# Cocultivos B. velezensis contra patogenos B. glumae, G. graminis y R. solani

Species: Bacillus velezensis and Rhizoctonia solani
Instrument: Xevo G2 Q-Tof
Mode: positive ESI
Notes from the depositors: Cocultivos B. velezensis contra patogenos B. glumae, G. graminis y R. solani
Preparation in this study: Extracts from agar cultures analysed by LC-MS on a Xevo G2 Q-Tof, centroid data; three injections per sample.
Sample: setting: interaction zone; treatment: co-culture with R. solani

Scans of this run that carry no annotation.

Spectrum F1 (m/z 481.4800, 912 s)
	88.0783, 23
	212.2410, 3
	240.2380, 100
	241.2399, 15
	242.2528, 34
	243.2581, 3

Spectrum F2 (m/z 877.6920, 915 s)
	595.4338, 1
	877.6888, 100

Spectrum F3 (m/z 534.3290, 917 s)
	170.0188, 6
	172.0264, 6
	223.0457, 6
	252.0887, 5
	305.1368, 5
	320.1506, 22
	322.1499, 9
	330.1365, 8
	332.1501, 100
	333.1533, 16
	334.1493, 36
	366.1374, 30
	367.1394, 8
	368.1345, 12

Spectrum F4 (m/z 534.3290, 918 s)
	170.0168, 6
	224.0541, 4
	252.0868, 4
	278.1017, 5
	305.1364, 5
	320.1512, 29
	322.1488, 7
	330.1369, 6
	332.1509, 100
	333.1544, 17
	334.1495, 40
	335.1518, 5
	366.1416, 31
	368.1384, 10

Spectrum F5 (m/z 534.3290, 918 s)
	170.0170, 13
	223.0435, 5
	252.0849, 5
	253.0954, 5
	320.1484, 15
	322.1510, 6
	330.1321, 5
	332.1502, 100
	333.1550, 15
	334.1493, 35
	335.1515, 4
	366.1375, 27
	367.1411, 6
	368.1379, 17

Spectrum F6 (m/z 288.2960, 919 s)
	70.0667, 10
	70.0739, 19
	88.0800, 100
	103.1031, 8
	104.0765, 4
	106.0795, 43
	106.0895, 71
	132.0853, 4
	205.0126, 5
	222.9391, 7
	250.0114, 4
	270.2920, 14
	271.2906, 4
	288.2941, 12

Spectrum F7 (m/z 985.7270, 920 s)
	165.1335, 3
	235.1771, 2
	291.2401, 27
	292.2425, 4
	329.2553, 2
	331.2293, 6
	341.0259, 1
	347.2654, 8
	655.4997, 2
	656.5203, 2
	677.4854, 61
	678.4877, 19
	679.4937, 5
	985.7279, 100

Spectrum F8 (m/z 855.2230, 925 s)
	123.0887, 1
	355.0843, 1
	357.0855, 1
	401.0060, 1
	493.2898, 1
	514.0631, 1
	643.4236, 1
	655.4053, 1
	655.4308, 1
	657.4050, 1
	689.4137, 2
	749.6856, 1
	839.6393, 1
	855.2219, 100

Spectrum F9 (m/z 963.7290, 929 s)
	165.1349, 1
	281.0622, 1
	289.2216, 1
	290.2258, 1
	291.2380, 7
	292.2442, 2
	341.0249, 1
	347.2643, 1
	683.4878, 1
	750.5048, 1
	762.4869, 1
	796.4779, 5
	797.4730, 1
	963.7252, 100

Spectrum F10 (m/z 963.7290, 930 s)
	165.1318, 1
	221.0920, 1
	281.0576, 1
	289.2197, 1
	290.2255, 1
	291.2391, 5
	292.2424, 1
	341.0231, 1
	796.4783, 7
	797.4874, 1
	963.7264, 100

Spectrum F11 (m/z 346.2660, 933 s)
	109.0143, 3
	124.0220, 1
	136.0241, 2
	148.0244, 2
	149.0339, 48
	150.0376, 7
	151.0293, 2
	162.0422, 30
	163.0470, 4
	164.0522, 2
	176.0629, 2
	274.1718, 1
	346.2642, 100

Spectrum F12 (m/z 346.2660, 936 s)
	109.0072, 1
	109.0159, 3
	117.0608, 3
	136.0244, 2
	148.0260, 3
	149.0333, 41
	150.0397, 10
	151.0377, 2
	162.0421, 22
	163.0470, 2
	176.0580, 2
	346.2642, 100

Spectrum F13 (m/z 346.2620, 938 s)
	108.0067, 1
	109.0141, 2
	136.0278, 2
	148.0290, 4
	149.0334, 38
	150.0415, 11
	151.0327, 2
	162.0415, 23
	163.0474, 3
	164.0335, 2
	176.0567, 1
	246.1319, 2
	268.0726, 3
	346.2641, 100

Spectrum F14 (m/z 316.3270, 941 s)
	70.0699, 47
	88.0772, 100
	95.0881, 7
	106.0911, 37
	106.1207, 7
	134.1064, 7
	147.1103, 12
	193.1065, 7
	225.1653, 6
	235.1028, 6
	272.2336, 7
	272.3058, 15
	298.3203, 6
	316.3309, 30

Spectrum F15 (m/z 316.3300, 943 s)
	70.0677, 28
	85.1086, 5
	88.0796, 100
	92.0613, 5
	102.0905, 9
	106.0885, 60
	107.0952, 6
	119.0048, 5
	140.9783, 23
	162.0996, 10
	213.1169, 11
	230.1932, 5
	298.3208, 24
	316.3272, 22

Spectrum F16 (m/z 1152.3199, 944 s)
	1151.3024, 85
	1152.3021, 100

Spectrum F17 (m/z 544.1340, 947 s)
	543.1301, 100
	543.2367, 1
	544.1295, 61

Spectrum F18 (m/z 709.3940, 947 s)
	83.0917, 40
	146.0079, 62
	172.1225, 40
	179.9961, 45
	262.2542, 55
	274.0743, 96
	290.2780, 45
	333.0967, 72
	472.3188, 100
	473.3108, 66
	496.8264, 46
	549.3024, 86
	587.3965, 78
	614.5962, 71

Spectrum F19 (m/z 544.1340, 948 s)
	543.1301, 100
	543.1973, 1
	544.1309, 60

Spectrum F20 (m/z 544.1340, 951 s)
	543.1299, 100
	543.1920, 1
	544.1302, 58

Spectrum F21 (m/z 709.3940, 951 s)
	132.0042, 42
	262.2667, 40
	296.3030, 79
	356.1719, 32
	392.2393, 100
	395.3051, 35
	437.4106, 52
	439.9197, 34
	471.3058, 36
	473.2873, 37
	482.2914, 38
	492.2800, 36
	512.4175, 61
	538.3160, 57

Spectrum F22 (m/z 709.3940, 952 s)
	81.0750, 19
	118.0720, 30
	200.0633, 100
	214.0885, 25
	281.0598, 51
	301.0779, 19
	304.1261, 28
	355.1567, 21
	439.3451, 19
	463.2650, 19
	471.3094, 36
	484.8500, 47
	672.7474, 21
	673.4809, 29

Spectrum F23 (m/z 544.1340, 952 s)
	543.1296, 100
	544.1300, 59

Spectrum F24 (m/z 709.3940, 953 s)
	109.1014, 100
	130.9988, 43
	141.0717, 47
	172.0373, 42
	238.0437, 38
	283.0601, 41
	335.1975, 54
	369.0880, 35
	428.1577, 35
	441.2528, 40
	489.3597, 38
	553.1292, 52
	635.3243, 84
	675.5031, 93

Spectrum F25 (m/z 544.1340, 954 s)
	543.1293, 100
	543.3871, 1
	544.1289, 56

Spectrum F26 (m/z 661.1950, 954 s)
	195.0814, 1
	238.0861, 1
	238.1020, 1
	239.0895, 2
	241.0785, 1
	337.1783, 1
	439.2231, 1
	495.2737, 1
	495.3571, 1
	558.1219, 1
	641.5562, 1
	661.1931, 100

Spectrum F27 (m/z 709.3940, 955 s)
	105.0693, 49
	145.1124, 48
	237.0835, 40
	238.0400, 38
	373.1260, 39
	398.2114, 43
	463.2488, 71
	473.3125, 66
	482.2910, 46
	494.3065, 62
	549.3369, 34
	582.2911, 38
	591.3837, 39
	604.3974, 100

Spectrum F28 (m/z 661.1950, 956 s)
	172.1159, 1
	194.1560, 1
	210.0684, 1
	237.0888, 2
	238.0874, 1
	239.0834, 2
	240.0597, 1
	240.0784, 1
	241.0804, 1
	346.2923, 1
	356.8558, 1
	438.0945, 1
	576.3444, 1
	661.1936, 100

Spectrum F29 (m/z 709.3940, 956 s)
	176.1046, 36
	183.1329, 22
	223.0304, 20
	237.0802, 49
	254.0635, 49
	331.1327, 46
	463.2521, 27
	473.3159, 54
	505.3340, 22
	507.2564, 28
	602.3950, 100
	603.3976, 21
	623.3817, 56
	665.4136, 26

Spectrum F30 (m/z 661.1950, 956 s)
	237.0888, 2
	237.1153, 1
	238.0818, 2
	239.0869, 2
	251.1266, 1
	297.0559, 1
	368.1098, 1
	435.1973, 1
	439.2522, 1
	489.2420, 1
	551.3408, 1
	558.4676, 1
	617.3804, 2
	661.1952, 100

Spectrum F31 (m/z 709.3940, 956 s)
	116.0541, 16
	172.1224, 21
	296.2932, 16
	357.1583, 16
	389.7245, 16
	390.2311, 100
	440.1804, 24
	444.1613, 24
	471.3273, 85
	525.3837, 24
	525.4504, 16
	588.4397, 16
	602.3256, 19
	673.4639, 15

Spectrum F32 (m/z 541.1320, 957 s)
	541.1311, 100

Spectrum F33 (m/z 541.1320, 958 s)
	541.1309, 100
	541.1917, 1

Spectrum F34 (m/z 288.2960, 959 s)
	70.0712, 27
	71.0698, 8
	88.0800, 100
	92.0577, 7
	102.0929, 14
	102.1019, 11
	106.0916, 61
	205.0048, 12
	205.0268, 13
	207.0207, 7
	222.9496, 7
	248.9979, 13
	271.2968, 16
	288.2991, 63

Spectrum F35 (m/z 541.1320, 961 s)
	345.2324, 1
	375.1087, 1
	541.1313, 100

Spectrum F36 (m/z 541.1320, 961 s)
	200.0691, 1
	202.0662, 1
	254.2901, 1
	285.0452, 1
	318.0210, 1
	426.9232, 1
	436.7671, 1
	500.4011, 1
	541.1319, 100

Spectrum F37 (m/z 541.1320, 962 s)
	198.0425, 1
	200.0490, 1
	200.0599, 1
	200.0704, 1
	201.0621, 1
	203.0710, 1
	329.1432, 1
	330.1768, 1
	478.4306, 1
	492.2870, 1
	497.7491, 1
	528.4815, 1
	541.1316, 100

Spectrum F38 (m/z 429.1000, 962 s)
	73.0515, 25
	147.0701, 100
	149.0490, 29
	149.0615, 14
	207.0333, 16
	213.0766, 14
	214.0760, 14
	215.0728, 77
	225.0747, 16
	227.0741, 22
	261.0579, 27
	324.9789, 12
	325.9878, 11
	343.0287, 15

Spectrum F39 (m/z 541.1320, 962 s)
	131.1688, 1
	198.0455, 1
	213.0816, 1
	258.1930, 1
	263.0735, 1
	276.0813, 1
	286.1477, 1
	501.2828, 1
	503.9308, 1
	531.9918, 1
	541.1326, 100

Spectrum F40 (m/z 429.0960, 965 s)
	67.0575, 14
	73.0503, 26
	147.0695, 72
	147.1171, 15
	149.0515, 83
	161.0244, 21
	173.0252, 19
	191.0102, 14
	215.0715, 100
	227.0534, 16
	227.0721, 37
	324.9930, 59
	325.9865, 22
	341.0233, 31

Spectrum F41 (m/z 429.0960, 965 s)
	73.0524, 66
	147.0710, 100
	148.0739, 18
	149.0478, 19
	160.0161, 15
	161.0239, 16
	171.0098, 12
	207.0390, 16
	213.0766, 17
	214.0812, 14
	215.0748, 87
	324.9905, 57
	325.9919, 14
	341.0213, 43

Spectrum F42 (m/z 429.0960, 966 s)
	73.0502, 59
	79.0571, 13
	93.0769, 16
	98.1070, 15
	147.0721, 65
	149.0502, 72
	161.0266, 30
	207.0347, 21
	213.0767, 19
	215.0754, 50
	227.0773, 14
	261.0641, 16
	324.9927, 100
	325.9877, 36

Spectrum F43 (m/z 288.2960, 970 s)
	70.0700, 22
	88.0791, 81
	89.0837, 9
	95.0485, 7
	106.0889, 100
	107.1243, 4
	167.9911, 4
	203.1409, 4
	212.9750, 4
	232.1994, 4
	245.1276, 6
	250.9692, 12
	270.2884, 27
	288.2977, 41

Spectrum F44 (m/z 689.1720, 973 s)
	689.1713, 100
	689.2548, 1

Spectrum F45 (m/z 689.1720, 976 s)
	416.2267, 1
	578.2490, 1
	617.3029, 1
	627.3845, 1
	632.3374, 12
	633.3392, 3
	634.3300, 3
	634.3585, 1
	635.3373, 1
	648.3698, 7
	649.3740, 1
	650.3777, 4
	651.3655, 1
	689.1697, 100

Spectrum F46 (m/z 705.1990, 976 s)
	118.0681, 1
	176.1122, 1
	238.0448, 1
	268.9856, 1
	295.1991, 1
	298.7562, 1
	319.3069, 1
	341.0167, 1
	358.0701, 1
	462.3695, 1
	486.3346, 1
	632.4449, 1
	705.2020, 100

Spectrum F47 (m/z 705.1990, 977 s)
	101.0745, 1
	116.0518, 1
	176.1124, 3
	448.2999, 1
	454.1017, 1
	555.3553, 1
	658.4129, 1
	705.2017, 100

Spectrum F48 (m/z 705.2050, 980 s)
	105.0566, 1
	121.1078, 2
	158.0924, 3
	159.1168, 1
	203.1534, 2
	243.1212, 1
	359.0956, 2
	369.7897, 1
	386.3381, 1
	395.2936, 2
	397.2114, 1
	402.3015, 1
	407.2270, 3
	705.1976, 100

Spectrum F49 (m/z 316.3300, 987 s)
	70.0664, 17
	73.0321, 9
	88.0794, 74
	89.0769, 20
	100.9631, 7
	102.0972, 9
	106.0893, 100
	107.0909, 6
	213.1268, 5
	236.1041, 5
	253.2818, 5
	298.3171, 16
	299.3214, 6
	316.3271, 88

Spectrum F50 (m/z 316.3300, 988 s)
	70.0677, 7
	71.0807, 3
	71.0874, 3
	85.1031, 10
	88.0788, 74
	102.0953, 21
	106.0900, 100
	167.0714, 3
	237.1177, 5
	254.2944, 3
	272.2998, 3
	298.3122, 11
	298.3279, 5
	316.3277, 44

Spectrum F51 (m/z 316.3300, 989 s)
	70.0681, 45
	71.0872, 17
	82.0694, 4
	88.0797, 100
	102.0950, 8
	106.0897, 83
	213.1241, 5
	222.1099, 4
	237.1264, 8
	257.1019, 7
	261.1131, 4
	272.2973, 3
	298.3167, 39
	316.3290, 46

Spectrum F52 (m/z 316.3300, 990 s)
	70.0691, 55
	71.0881, 12
	85.1111, 10
	88.0810, 100
	89.0831, 9
	100.0778, 4
	102.0938, 7
	106.0909, 52
	120.0709, 4
	147.0854, 4
	272.2917, 6
	298.3192, 31
	299.3131, 6
	316.3275, 69

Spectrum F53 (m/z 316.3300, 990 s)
	70.0684, 28
	88.0794, 90
	89.0804, 14
	91.0592, 7
	100.0778, 7
	102.0984, 6
	104.0674, 6
	106.0898, 100
	107.0907, 4
	197.0982, 8
	208.0913, 5
	251.1811, 5
	298.3145, 15
	299.3228, 10

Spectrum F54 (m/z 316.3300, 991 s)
	70.0698, 22
	71.0892, 12
	85.1036, 10
	88.0795, 89
	102.0958, 9
	104.0706, 5
	106.0890, 100
	108.0851, 5
	213.1196, 5
	237.1271, 5
	242.1686, 5
	272.3057, 8
	298.3164, 14
	316.3266, 60

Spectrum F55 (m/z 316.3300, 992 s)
	70.0675, 36
	71.0762, 5
	71.0898, 9
	85.1076, 12
	88.0796, 96
	89.0792, 11
	102.0951, 42
	106.0906, 100
	107.0918, 5
	206.0798, 6
	252.2843, 6
	298.3147, 40
	300.3254, 6
	316.3273, 84

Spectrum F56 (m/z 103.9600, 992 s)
	64.0204, 24
	65.0429, 100
	77.0396, 16
	78.0388, 16
	78.0509, 19
	80.0551, 33
	92.0469, 74
	92.0541, 32
	92.0580, 34
	92.1139, 38
	93.0624, 46

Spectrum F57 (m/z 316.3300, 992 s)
	57.0728, 10
	70.0651, 6
	70.0709, 26
	85.1028, 15
	86.0664, 9
	88.0790, 91
	102.0951, 18
	106.0911, 65
	107.0899, 11
	236.1117, 10
	272.3065, 7
	298.3151, 21
	299.3214, 19
	316.3308, 100

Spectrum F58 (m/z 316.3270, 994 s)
	70.0681, 35
	88.0782, 100
	89.0810, 6
	106.0890, 75
	107.0654, 4
	191.8712, 6
	213.1160, 10
	237.1142, 5
	238.1170, 8
	255.2994, 8
	272.2948, 7
	298.3108, 39
	299.3253, 11
	316.3289, 82

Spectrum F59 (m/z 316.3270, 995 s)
	57.0642, 11
	70.0665, 24
	88.0791, 100
	99.0964, 5
	102.0971, 18
	105.9544, 4
	106.0899, 43
	213.1166, 7
	255.2437, 4
	272.2927, 5
	278.1464, 5
	298.3194, 26
	299.3197, 5
	316.3289, 78

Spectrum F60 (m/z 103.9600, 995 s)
	65.0420, 53
	66.0496, 9
	67.0612, 10
	77.0432, 70
	79.0441, 10
	79.0550, 29
	80.0543, 12
	91.0484, 18
	91.0561, 7
	92.0523, 100
	93.0617, 59

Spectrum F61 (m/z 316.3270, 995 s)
	70.0665, 20
	71.0928, 4
	88.0788, 66
	102.0929, 13
	106.0897, 55
	119.0874, 4
	135.0806, 4
	194.0765, 4
	213.1226, 13
	235.1052, 5
	237.1216, 5
	254.9695, 3
	298.3157, 27
	316.3291, 100

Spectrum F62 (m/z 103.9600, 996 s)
	65.0437, 54
	66.0483, 15
	67.0529, 7
	78.0357, 24
	80.0559, 8
	92.0532, 38
	93.0607, 100

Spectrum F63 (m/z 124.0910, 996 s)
	80.0614, 6
	83.0649, 23
	102.0458, 8
	107.0559, 9
	107.0660, 11
	124.0898, 100

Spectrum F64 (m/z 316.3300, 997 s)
	70.0682, 27
	71.0725, 9
	71.0902, 8
	88.0779, 96
	89.0849, 6
	102.0953, 20
	103.0968, 6
	106.0889, 93
	107.0898, 9
	213.1194, 6
	236.1097, 7
	237.1118, 6
	298.3212, 18
	316.3286, 100

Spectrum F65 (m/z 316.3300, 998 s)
	56.0332, 5
	70.0704, 27
	71.0900, 6
	72.0940, 4
	85.1014, 3
	88.0794, 70
	89.0838, 11
	102.0955, 10
	106.0897, 53
	213.1171, 7
	254.2893, 4
	298.3300, 10
	299.3191, 5
	316.3268, 100

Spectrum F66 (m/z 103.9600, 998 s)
	65.0431, 34
	67.0466, 6
	67.0575, 27
	68.0470, 6
	77.0436, 6
	79.0405, 6
	79.0535, 14
	80.0529, 11
	89.0400, 5
	91.0590, 5
	92.0541, 100
	93.0602, 34

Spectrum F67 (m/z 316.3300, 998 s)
	70.0691, 24
	71.0738, 7
	71.0910, 10
	83.0894, 14
	88.0789, 93
	91.0564, 7
	102.0961, 27
	106.0910, 67
	213.1170, 17
	237.1430, 7
	270.2862, 6
	271.0156, 6
	298.3154, 23
	316.3287, 100

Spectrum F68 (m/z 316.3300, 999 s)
	70.0681, 21
	85.1058, 5
	88.0795, 100
	102.0959, 19
	104.0771, 3
	106.0892, 56
	132.0838, 7
	181.9649, 3
	192.2102, 3
	254.2814, 4
	278.1384, 7
	298.3235, 29
	299.3163, 9
	316.3300, 62

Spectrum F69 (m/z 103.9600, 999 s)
	65.0421, 100
	66.0511, 28
	67.0559, 18
	67.0601, 27
	67.0649, 28
	77.0444, 18
	79.0578, 27
	91.0437, 40
	91.0553, 18
	92.0474, 51
	92.0555, 82
	93.0498, 16
	93.0627, 56
	94.9503, 16

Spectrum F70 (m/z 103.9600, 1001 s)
	65.0430, 63
	67.0433, 6
	67.0617, 7
	77.0406, 19
	77.9664, 5
	78.0370, 14
	79.0578, 28
	80.0485, 9
	80.0569, 17
	89.0414, 5
	92.0530, 100
	92.9201, 5
	93.0622, 26
	93.0993, 6

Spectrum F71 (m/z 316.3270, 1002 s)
	70.0689, 27
	71.0744, 3
	85.1066, 5
	88.0792, 100
	89.0795, 3
	102.0940, 19
	106.0885, 52
	107.0899, 11
	213.1175, 4
	254.2937, 5
	264.1237, 5
	298.3145, 21
	299.3173, 6
	316.3266, 95

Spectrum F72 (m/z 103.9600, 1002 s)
	65.0292, 9
	65.0420, 47
	77.0413, 70
	78.0356, 17
	79.0554, 52
	91.0582, 22
	92.0509, 83
	93.0618, 100

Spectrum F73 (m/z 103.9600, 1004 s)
	65.0418, 51
	66.0510, 19
	67.0598, 18
	77.0433, 41
	79.0524, 9
	79.0598, 16
	80.0515, 27
	91.0515, 17
	92.0520, 100
	93.0609, 96

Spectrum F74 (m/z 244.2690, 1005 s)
	83.0647, 7
	107.0633, 12
	124.0907, 100
	125.0921, 3
	148.0911, 12
	165.1164, 2

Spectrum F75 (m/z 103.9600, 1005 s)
	63.0336, 5
	65.0420, 28
	67.0473, 5
	77.0431, 14
	78.0367, 4
	79.0593, 4
	91.8752, 6
	92.0537, 100
	93.0543, 26
	93.0630, 32
	93.0824, 5

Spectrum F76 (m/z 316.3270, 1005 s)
	70.0672, 24
	71.0898, 8
	85.1035, 15
	87.0571, 3
	88.0789, 100
	102.0966, 13
	106.0903, 78
	213.1152, 9
	246.0914, 3
	272.2976, 8
	273.3020, 5
	298.3167, 26
	299.3208, 8
	316.3282, 89

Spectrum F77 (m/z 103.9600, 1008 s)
	65.0422, 100
	78.0353, 26
	79.0551, 21
	92.0495, 71

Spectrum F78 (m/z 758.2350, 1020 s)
	147.0692, 31
	149.0490, 17
	207.0382, 13
	221.0894, 26
	267.0068, 10
	281.0574, 100
	282.0575, 14
	283.0548, 6
	299.0665, 6
	324.9930, 6
	326.9738, 17
	341.0249, 43
	342.0254, 11
	415.0439, 8
